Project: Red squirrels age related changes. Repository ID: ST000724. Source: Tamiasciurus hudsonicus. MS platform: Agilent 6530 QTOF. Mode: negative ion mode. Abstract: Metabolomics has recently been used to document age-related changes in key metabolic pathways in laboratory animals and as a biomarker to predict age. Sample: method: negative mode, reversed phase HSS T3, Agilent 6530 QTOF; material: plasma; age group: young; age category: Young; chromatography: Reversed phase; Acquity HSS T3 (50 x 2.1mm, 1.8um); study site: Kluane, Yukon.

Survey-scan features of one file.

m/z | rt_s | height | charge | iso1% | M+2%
545.203 | 983 | 3.9e3 | 1 | 34 | 11
775.678 | 983 | 2.3e3 | 1 | 22 | -
201.149 | 984 | 1.2e3 | - | - | -
267.848 | 985 | 1.4e3 | - | - | -
134.865 | 988 | 1.6e3 | - | - | -
134.891 | 990 | 1.3e3 | - | - | -
523.217 | 990 | 3.8e3 | 1 | 29 | -
102.956 | 990 | 2.3e3 | - | - | -
513.189 | 991 | 1.5e3 | - | - | -
187.134 | 992 | 5.4e3 | 1 | 15 | -
415.208 | 993 | 1.4e3 | 1 | 29 | -
275.166 | 994 | 5.7e3 | 1 | 21 | -
651.339 | 995 | 1.6e3 | 1 | 45 | -
514.285 | 996 | 3.9e3 | 1 | 36 | 16
530.280 | 996 | 2.2e3 | 1 | 38 | -
146.938 | 996 | 1.3e3 | - | - | -
242.945 | 997 | 1.9e3 | - | - | -
207.930 | 997 | 1.5e3 | - | - | -
413.208 | 1000 | 1.4e3 | - | - | -
221.844 | 1000 | 1.2e3 | - | - | -
511.256 | 1001 | 1.9e3 | 1 | 47 | -
299.187 | 1002 | 2.7e3 | - | - | -
229.144 | 1003 | 3.6e3 | 1 | 19 | -
211.133 | 1003 | 2.3e3 | - | - | -
307.111 | 1004 | 1.6e3 | - | - | -
399.231 | 1006 | 1.4e3 | - | - | -
219.846 | 1006 | 1.5e3 | - | - | -
495.260 | 1007 | 1.2e3 | - | - | -
247.083 | 1008 | 1.4e3 | - | - | -
637.359 | 1009 | 1.3e3 | 1 | 45 | -
547.218 | 1011 | 1.7e3 | 1 | 41 | -
221.845 | 1011 | 1.2e3 | - | - | -
247.133 | 1012 | 2.0e3 | - | - | -
449.128 | 1012 | 1.3e3 | 1 | 37 | -
255.159 | 1012 | 2.7e3 | - | - | -
247.130 | 1012 | 1.7e3 | - | - | -
248.961 | 1013 | 1.5e3 | - | - | -
333.207 | 1013 | 3.0e3 | - | - | -
279.867 | 1014 | 1.3e3 | - | - | -
455.229 | 1015 | 4.2e3 | 1 | 28 | -
146.937 | 1015 | 1.6e3 | - | - | -
365.210 | 1017 | 1.5e3 | - | - | -
207.932 | 1017 | 1.3e3 | - | - | -
397.221 | 1017 | 1.5e3 | 1 | 25 | -
190.928 | 1018 | 2.4e3 | - | - | -
411.165 | 1020 | 3.9e3 | 1 | 24 | -
379.157 | 1020 | 1.3e3 | - | - | -
259.816 | 1020 | 1.2e3 | - | - | -
401.138 | 1020 | 1.8e3 | - | - | -
535.257 | 1021 | 1.6e3 | 1 | 43 | -
535.252 | 1021 | 1.5e3 | 1 | 49 | -
329.176 | 1022 | 4.8e3 | 1 | 21 | -
530.279 | 1022 | 2.3e3 | 1 | 36 | -
233.861 | 1022 | 1.3e3 | - | - | -
215.165 | 1023 | 2.7e3 | 1 | 15 | -
134.891 | 1024 | 1.8e3 | - | - | -
335.222 | 1024 | 1.6e3 | - | - | -
265.852 | 1024 | 1.6e3 | - | - | -
187.874 | 1024 | 1.2e3 | - | - | -
413.217 | 1025 | 1.3e3 | - | - | -
239.129 | 1026 | 4.1e3 | 1 | 16 | -
119.908 | 1026 | 1.3e3 | - | - | -
185.118 | 1027 | 6.9e3 | - | - | -
285.206 | 1027 | 2.5e3 | 1 | 26 | -
146.941 | 1027 | 1.2e3 | - | - | -
201.149 | 1028 | 3.8e3 | 1 | 11 | -
493.244 | 1028 | 2.4e3 | 1 | 30 | -
500.231 | 1029 | 1.4e3 | 1 | 35 | -
537.270 | 1029 | 6.9e3 | 1 | 28 | 10
360.174 | 1031 | 2.9e3 | - | - | -
402.250 | 1032 | 3.1e3 | 1 | 25 | -
207.931 | 1032 | 1.3e3 | - | - | -
365.210 | 1033 | 1.2e3 | - | - | -
215.165 | 1033 | 3.8e3 | 1 | 14 | -
301.202 | 1034 | 5.7e3 | 1 | 21 | -
273.152 | 1034 | 1.4e3 | - | - | -
319.176 | 1038 | 4.0e3 | 1 | 19 | -
331.192 | 1038 | 1.8e3 | 1 | 26 | -
651.337 | 1038 | 1.8e3 | 1 | 47 | -
389.088 | 1039 | 2.6e3 | - | - | -
213.148 | 1040 | 2.3e3 | - | - | -
207.930 | 1040 | 1.2e3 | - | - | -
498.289 | 1040 | 1.8e3 | - | - | -
134.885 | 1040 | 1.5e3 | - | - | -
514.251 | 1041 | 4.2e3 | - | - | -
347.186 | 1041 | 1.8e3 | 1 | 29 | -
415.219 | 1041 | 1.5e3 | - | - | -
233.862 | 1041 | 1.2e3 | - | - | -
255.079 | 1041 | 1.8e3 | - | - | -
221.843 | 1042 | 1.5e3 | - | - | -
288.618 | 1043 | 1.5e3 | - | - | -
395.148 | 1044 | 1.2e3 | - | - | -
246.075 | 1045 | 1.5e3 | - | - | -
676.338 | 1046 | 1.3e3 | - | - | -
514.246 | 1046 | 1.7e3 | - | - | -
395.152 | 1046 | 1.5e3 | - | - | -
175.023 | 1047 | 4.6e3 | - | - | -
427.160 | 1047 | 2.4e3 | - | - | -
255.121 | 1050 | 5.1e3 | 1 | 14 | -
245.090 | 1050 | 2.4e3 | - | - | -
